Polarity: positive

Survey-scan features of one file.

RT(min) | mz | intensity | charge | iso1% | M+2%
5.93 | 515.219 | 2.8e1 | - | - | -
5.93 | 831.173 | 2.8e1 | - | - | -
5.94 | 358.123 | 5.1e1 | - | - | -
5.94 | 111.985 | 2.4e1 | - | - | -
5.94 | 1137.362 | 1.4e1 | - | - | -
5.95 | 1122.936 | 3.6e1 | - | - | -
6.00 | 745.151 | 3.8e1 | - | - | -
6.00 | 100.516 | 1.4e1 | - | - | -
6.00 | 111.987 | 2.6e1 | - | - | -
6.01 | 112.964 | 1.6e1 | - | - | -
6.02 | 141.963 | 3.8e1 | - | - | -
6.05 | 469.088 | 6.7e1 | - | - | -
6.05 | 186.959 | 4.6e1 | - | - | -
6.05 | 631.122 | 4.3e1 | - | - | -
6.05 | 776.154 | 3.4e1 | - | - | -
6.08 | 331.072 | 2.9e1 | - | - | -
6.08 | 169.983 | 2.3e1 | - | - | -
6.09 | 169.979 | 1.9e1 | - | - | -
6.09 | 110.023 | 1.7e1 | - | - | -
6.10 | 158.005 | 3.0e1 | - | - | -
6.11 | 671.148 | 4.8e1 | - | - | -
6.13 | 691.173 | 2.0e1 | - | - | -
6.14 | 115.971 | 1.5e1 | - | - | -
6.14 | 110.020 | 1.4e1 | - | - | -
6.15 | 111.988 | 1.6e1 | - | - | -
6.16 | 154.991 | 2.0e1 | - | - | -
6.17 | 159.966 | 1.3e1 | - | - | -
6.18 | 111.991 | 2.0e1 | - | - | -
6.20 | 186.954 | 3.9e1 | - | - | -
6.22 | 141.961 | 3.6e1 | - | - | -
6.23 | 112.021 | 2.6e1 | - | - | -
6.24 | 659.159 | 2.5e1 | - | - | -
6.27 | 112.963 | 1.7e1 | - | - | -
6.27 | 271.184 | 1.5e1 | - | - | -
6.30 | 689.160 | 7.6e1 | 1 | 40 | -
6.30 | 111.988 | 2.4e1 | - | - | -
6.30 | 287.045 | 2.3e1 | - | - | -
6.30 | 102.021 | 1.8e1 | - | - | -
6.31 | 141.962 | 3.7e1 | - | - | -
6.32 | 179.143 | 4.7e1 | - | - | -
6.32 | 613.126 | 3.6e1 | - | - | -
6.32 | 431.119 | 2.9e1 | - | - | -
6.32 | 110.024 | 1.8e1 | - | - | -
6.33 | 399.177 | 5.1e1 | - | - | -
6.33 | 401.150 | 2.1e1 | - | - | -
6.33 | 145.935 | 1.5e1 | - | - | -
6.33 | 161.136 | 3.0e1 | - | - | -
6.34 | 669.133 | 5.8e1 | - | - | -
6.34 | 457.088 | 3.0e1 | - | - | -
6.34 | 847.175 | 1.7e1 | - | - | -
6.35 | 100.515 | 1.5e1 | - | - | -
6.36 | 447.203 | 2.6e1 | - | - | -
6.38 | 478.126 | 2.5e1 | - | - | -
6.38 | 115.971 | 1.6e1 | - | - | -
6.38 | 130.971 | 6.7e1 | - | - | -
6.38 | 111.989 | 2.5e1 | - | - | -
6.39 | 143.044 | 1.6e1 | - | - | -
6.40 | 145.932 | 1.4e1 | - | - | -
6.41 | 130.012 | 1.5e1 | - | - | -
6.43 | 195.137 | 1.8e1 | - | - | -
6.44 | 110.022 | 2.1e1 | - | - | -
6.44 | 102.023 | 1.5e1 | - | - | -
6.45 | 141.965 | 3.9e1 | - | - | -
6.46 | 729.151 | 5.0e1 | - | - | -
6.46 | 110.025 | 1.9e1 | - | - | -
6.47 | 269.128 | 2.8e1 | - | - | -
6.48 | 419.079 | 8.2e1 | - | - | -
6.48 | 420.088 | 2.0e1 | - | - | -
6.49 | 405.096 | 3.4e1 | - | - | -
6.49 | 112.019 | 2.4e1 | - | - | -
6.55 | 158.008 | 3.4e1 | - | - | -
6.57 | 100.516 | 1.4e1 | - | - | -
6.59 | 141.959 | 3.7e1 | - | - | -
6.61 | 128.955 | 6.0e1 | - | - | -
6.62 | 186.957 | 4.1e1 | - | - | -
6.62 | 102.019 | 1.8e1 | - | - | -
6.65 | 158.002 | 4.4e1 | - | - | -
6.70 | 158.006 | 3.4e1 | - | - | -
6.70 | 102.015 | 1.4e1 | - | - | -
6.71 | 141.962 | 3.5e1 | - | - | -
6.73 | 186.955 | 4.1e1 | - | - | -
6.74 | 184.983 | 1.5e1 | - | - | -
6.77 | 110.022 | 2.6e1 | - | - | -
6.77 | 111.987 | 2.4e1 | - | - | -
6.80 | 128.958 | 6.0e1 | - | - | -
6.80 | 130.009 | 1.8e1 | - | - | -
6.82 | 130.970 | 6.6e1 | - | - | -
6.82 | 141.962 | 4.2e1 | - | - | -
6.82 | 112.021 | 3.3e1 | - | - | -
6.85 | 159.964 | 1.6e1 | - | - | -
6.87 | 186.954 | 3.9e1 | - | - | -
6.88 | 139.991 | 1.5e1 | - | - | -
6.89 | 158.005 | 3.0e1 | - | - | -
6.91 | 110.023 | 1.9e1 | - | - | -
6.97 | 186.951 | 4.0e1 | - | - | -
6.98 | 169.979 | 1.8e1 | - | - | -
6.98 | 102.016 | 1.5e1 | - | - | -
7.01 | 171.993 | 1.6e1 | - | - | -
7.02 | 497.115 | 7.8e1 | - | - | -
7.03 | 141.965 | 3.7e1 | - | - | -
7.03 | 100.514 | 1.8e1 | - | - | -
7.04 | 158.003 | 3.2e1 | - | - | -
7.07 | 102.023 | 1.7e1 | - | - | -
7.08 | 111.993 | 2.1e1 | - | - | -
7.09 | 429.993 | 1.8e1 | - | - | -
7.10 | 549.111 | 2.8e1 | - | - | -
7.10 | 114.972 | 1.5e1 | - | - | -
7.11 | 169.979 | 1.4e1 | - | - | -
7.13 | 387.132 | 4.1e1 | - | - | -
7.14 | 301.064 | 4.1e1 | - | - | -
7.14 | 424.141 | 2.9e1 | - | - | -
7.15 | 374.274 | 5.0e1 | - | - | -
7.15 | 717.315 | 2.5e1 | - | - | -
7.15 | 693.310 | 2.0e1 | - | - | -
7.15 | 159.117 | 5.4e1 | 1 | 20 | -
7.15 | 506.321 | 3.1e1 | - | - | -
7.15 | 706.327 | 3.1e1 | - | - | -
7.15 | 604.393 | 2.2e1 | - | - | -
7.15 | 732.302 | 1.7e1 | - | - | -
7.15 | 488.316 | 1.6e1 | - | - | -
7.15 | 722.307 | 1.4e1 | - | - | -
7.16 | 714.322 | 8.1e1 | - | - | -
7.16 | 257.185 | 7.5e1 | - | - | -
7.16 | 360.258 | 5.9e1 | - | - | -
7.16 | 307.080 | 5.6e1 | - | - | -
7.16 | 621.397 | 5.4e1 | - | - | -
7.16 | 235.165 | 5.4e1 | - | - | -
7.16 | 107.091 | 1.5e1 | - | - | -
7.17 | 213.146 | 7.0e1 | - | - | -
7.17 | 307.076 | 4.9e1 | - | - | -
7.17 | 708.329 | 4.3e1 | - | - | -
7.17 | 133.105 | 4.0e1 | - | - | -
7.17 | 1091.415 | 3.4e1 | - | - | -
7.17 | 695.346 | 3.3e1 | - | - | -
7.17 | 663.367 | 1.4e1 | - | - | -
7.18 | 346.245 | 5.7e1 | - | - | -
7.18 | 167.149 | 2.3e1 | - | - | -
7.18 | 399.179 | 1.4e1 | - | - | -
7.18 | 375.274 | 1.4e1 | - | - | -
7.19 | 135.120 | 3.5e1 | - | - | -
7.20 | 557.131 | 4.9e1 | - | - | -
7.21 | 661.245 | 3.3e1 | - | - | -
7.22 | 112.022 | 3.4e1 | - | - | -
7.23 | 498.109 | 2.7e1 | - | - | -
7.25 | 186.958 | 4.4e1 | - | - | -
7.25 | 130.011 | 2.0e1 | - | - | -
7.26 | 141.965 | 4.4e1 | - | - | -
7.28 | 130.971 | 6.3e1 | - | - | -
7.28 | 111.990 | 2.3e1 | - | - | -
7.30 | 549.101 | 1.7e1 | - | - | -
7.30 | 110.026 | 1.6e1 | - | - | -
7.31 | 102.021 | 1.4e1 | - | - | -
7.32 | 171.991 | 1.4e1 | - | - | -
7.37 | 226.180 | 3.8e1 | - | - | -
7.37 | 169.981 | 1.5e1 | - | - | -
7.37 | 158.005 | 3.3e1 | - | - | -
7.38 | 139.990 | 1.5e1 | - | - | -
7.39 | 128.957 | 5.1e1 | - | - | -
7.40 | 433.091 | 1.4e1 | - | - | -
7.41 | 186.957 | 4.5e1 | - | - | -
7.42 | 154.997 | 1.5e1 | - | - | -
7.42 | 112.020 | 3.5e1 | - | - | -
7.42 | 473.102 | 1.8e1 | - | - | -
7.42 | 102.017 | 1.6e1 | - | - | -
7.43 | 127.039 | 1.4e1 | - | - | -
7.44 | 100.514 | 1.5e1 | - | - | -
7.45 | 141.963 | 3.7e1 | - | - | -
7.45 | 159.966 | 1.5e1 | - | - | -
7.47 | 154.992 | 1.6e1 | - | - | -
7.50 | 110.023 | 2.0e1 | - | - | -
7.50 | 130.014 | 2.0e1 | - | - | -
7.53 | 147.118 | 6.3e1 | 1 | 10 | -
7.53 | 112.021 | 3.6e1 | - | - | -
7.53 | 165.129 | 7.3e1 | - | - | -
7.53 | 139.993 | 1.7e1 | - | - | -
7.55 | 613.260 | 4.8e1 | - | - | -
7.55 | 111.987 | 2.0e1 | - | - | -
7.56 | 612.262 | 5.9e1 | - | - | -
7.57 | 713.364 | 2.7e1 | - | - | -
7.57 | 259.202 | 2.1e1 | - | - | -
7.57 | 107.093 | 1.4e1 | - | - | -
7.58 | 348.263 | 4.9e1 | - | - | -
7.58 | 369.183 | 4.3e1 | - | - | -
7.58 | 557.125 | 1.4e1 | - | - | -
7.59 | 177.128 | 7.4e1 | - | - | -
7.59 | 489.335 | 4.9e1 | - | - | -
7.59 | 720.360 | 3.7e1 | - | - | -
7.59 | 308.077 | 3.0e1 | - | - | -
7.59 | 151.114 | 2.7e1 | - | - | -
7.59 | 213.147 | 8.1e1 | - | - | -
7.59 | 387.151 | 7.4e1 | - | - | -
7.59 | 362.273 | 5.1e1 | - | - | -
7.59 | 736.322 | 2.0e1 | - | - | -
7.59 | 597.255 | 1.4e1 | - | - | -
7.60 | 596.270 | 2.6e1 | - | - | -
7.60 | 767.273 | 1.4e1 | - | - | -
7.61 | 159.119 | 5.9e1 | - | - | -
7.61 | 712.349 | 4.5e1 | - | - | -
7.61 | 389.147 | 4.2e1 | - | - | -
7.61 | 171.106 | 3.0e1 | - | - | -
